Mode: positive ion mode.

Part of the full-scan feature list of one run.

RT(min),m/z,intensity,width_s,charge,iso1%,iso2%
0.70,182.960,3.6e2,4,-,-,-
0.70,223.988,3.5e2,5,-,-,-
0.70,640.879,1.6e2,3,-,-,-
0.70,638.874,1.4e2,3,-,-,-
0.70,225.986,1.4e2,3,-,-,-
0.70,670.829,1.4e2,4,-,-,-
0.70,382.922,1.3e2,3,-,-,-
0.70,184.959,1.2e2,4,-,-,-
0.70,641.871,1.2e2,3,-,-,-
0.70,114.986,1.2e2,4,-,-,-
0.70,672.826,1.1e2,4,-,-,-
0.70,231.920,1.1e2,4,-,-,-
0.70,268.945,9.8e1,3,-,-,-
0.70,700.786,7.6e1,3,-,-,-
0.71,109.999,7.6e2,3,-,-,-
0.71,213.912,3.2e2,4,-,-,-
0.71,111.007,2.8e2,5,-,-,-
0.71,112.004,2.7e2,4,-,-,-
0.71,254.939,2.6e2,3,-,-,-
0.71,200.970,2.3e2,4,-,-,-
0.71,413.877,1.6e2,4,-,-,-
0.71,112.967,1.3e2,5,-,-,-
0.71,183.963,1.0e2,3,-,-,-
0.71,444.829,9.8e1,4,-,-,-
0.71,214.915,9.0e1,4,-,-,-
0.71,414.882,8.9e1,3,-,-,-
0.71,415.871,8.7e1,3,-,-,-
0.72,140.959,3.5e2,4,-,-,-
0.72,224.990,1.2e2,4,-,-,-
0.72,299.893,1.1e2,4,-,-,-
0.72,151.035,1.1e2,4,-,-,-
0.72,128.018,1.0e2,4,-,-,-
0.72,244.865,8.0e1,4,1,21,-
0.72,202.968,7.3e1,3,-,-,-
0.75,320.863,5.0e2,2,-,-,-
0.77,694.671,1.6e2,3,-,-,-
0.77,510.781,1.1e2,3,-,-,-
0.77,762.654,7.2e1,4,-,-,-
0.78,544.723,6.8e2,4,1,8,-
0.78,526.750,4.6e2,3,-,-,-
0.78,442.791,3.6e2,4,-,-,-
0.78,528.748,2.2e2,3,-,-,-
0.78,190.911,1.5e2,3,-,-,-
0.78,444.791,1.5e2,3,-,-,-
0.78,862.594,1.3e2,5,-,-,-
0.78,1116.472,1.2e2,3,-,-,-
0.78,948.555,1.1e2,3,-,-,-
0.78,780.632,1.0e2,2,-,-,-
0.78,1030.510,1.0e2,3,-,-,-
0.78,426.818,6.8e1,3,-,-,-
0.78,1050.482,6.6e1,2,-,-,-
0.78,1286.388,6.5e1,3,-,-,-
0.79,542.722,1.3e3,3,-,-,-
0.79,458.763,1.0e3,3,-,-,-
0.79,460.763,4.4e2,3,-,-,-
0.79,274.871,3.3e2,3,-,-,-
0.79,626.683,2.0e2,4,-,-,-
0.79,374.809,1.9e2,3,-,-,-
0.79,610.710,1.4e2,3,-,-,-
0.79,700.629,1.4e2,2,-,-,-
0.79,294.841,1.4e2,3,-,-,-
0.79,358.831,1.3e2,3,-,-,-
0.79,616.671,1.3e2,3,-,-,-
0.79,864.588,1.2e2,3,-,-,-
0.79,1032.507,1.0e2,2,-,-,-
0.79,954.517,9.9e1,3,-,-,-
0.79,1036.480,9.8e1,3,-,-,-
0.79,786.591,9.3e1,2,-,-,-
0.79,1130.446,8.7e1,2,-,-,-
0.79,1054.457,7.7e1,3,-,-,-
0.79,950.542,7.3e1,2,-,-,-
0.79,290.841,2.9e3,3,-,-,-
0.79,206.877,1.7e3,3,-,-,-
0.79,292.844,1.0e3,3,-,-,-
0.79,122.921,9.8e2,4,-,-,-
0.79,208.882,5.9e2,3,-,-,-
0.79,124.922,2.1e2,3,-,-,-
0.79,716.606,2.0e2,2,-,-,-
0.79,794.613,1.8e2,4,-,-,-
0.79,878.572,1.6e2,3,-,-,-
0.79,880.565,1.5e2,3,-,-,-
0.79,1132.450,9.3e1,3,-,-,-
0.79,1122.443,8.0e1,3,-,-,-
0.79,882.562,6.5e1,2,-,-,-
0.80,534.703,8.2e1,2,-,-,-
0.81,212.846,4.1e2,2,-,-,-
0.82,171.014,2.9e2,2,-,-,-
0.82,214.844,9.9e1,3,-,-,-
0.83,184.070,1.7e2,3,-,-,-
0.83,105.108,8.0e1,3,-,-,-
0.84,104.103,4.7e2,6,-,-,-
0.84,305.134,8.2e1,3,-,-,-
0.85,258.106,2.1e2,4,-,-,-
0.85,148.056,5.3e2,3,1,9,-
0.85,130.046,3.4e2,4,1,12,-
0.85,102.053,1.0e2,4,-,-,-
0.86,147.074,2.4e2,4,-,-,-
0.86,215.016,1.5e2,3,-,-,-
0.88,219.025,1.5e2,4,-,-,-
0.90,138.051,3.3e2,2,-,-,-
